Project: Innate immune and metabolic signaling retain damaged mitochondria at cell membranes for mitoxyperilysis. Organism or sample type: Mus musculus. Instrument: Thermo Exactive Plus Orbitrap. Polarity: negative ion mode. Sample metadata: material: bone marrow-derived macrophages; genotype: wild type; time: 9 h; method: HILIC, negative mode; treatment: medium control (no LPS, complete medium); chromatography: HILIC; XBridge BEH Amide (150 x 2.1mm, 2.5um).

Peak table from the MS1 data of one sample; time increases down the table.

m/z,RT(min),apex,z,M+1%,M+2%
867.023,18.12,2.2e5,-,-,-
504.922,18.12,2.1e5,-,-,-
692.000,18.12,1.9e5,-,-,-
785.019,18.12,1.9e5,-,-,-
141.041,18.12,1.8e5,-,-,-
620.956,18.12,1.6e5,-,-,-
586.926,18.12,1.6e5,-,-,-
869.079,18.12,1.4e5,-,-,-
319.094,18.12,1.3e5,-,-,-
65.084,18.12,7.3e4,-,-,-
63.169,18.12,5.5e4,-,-,-
717.127,18.16,3.9e5,-,-,-
166.975,18.16,2.7e5,-,-,-
352.963,18.16,2.6e5,-,-,-
456.948,18.16,2.3e5,-,-,-
648.048,18.16,1.4e5,-,-,-
342.200,18.16,1.1e5,-,-,-
174.088,18.16,1.1e5,-,-,-
140.008,18.16,8.7e4,-,-,-
256.091,18.20,2.3e5,-,-,-
429.058,18.24,3.6e5,-,-,-
61.988,18.24,3.1e5,-,-,-
826.021,18.24,2.0e5,-,-,-
744.015,18.24,1.6e5,-,-,-
401.006,18.24,1.3e5,-,-,-
211.034,18.28,6.5e5,-,-,-
171.041,18.28,5.1e5,-,-,-
404.047,18.28,3.4e5,-,-,-
577.550,18.28,1.2e5,-,-,-
426.030,18.31,4.8e5,-,-,-
786.007,18.31,4.3e5,-,-,-
703.962,18.31,4.1e5,-,-,-
508.032,18.31,3.7e5,-,-,-
282.522,18.31,3.7e5,-,-,-
255.060,18.31,3.4e5,-,-,-
588.896,18.31,3.4e5,-,-,-
744.962,18.31,3.3e5,-,-,-
206.968,18.31,3.2e5,-,-,-
141.040,18.31,1.2e5,-,-,-
405.018,18.31,6.6e4,-,-,-
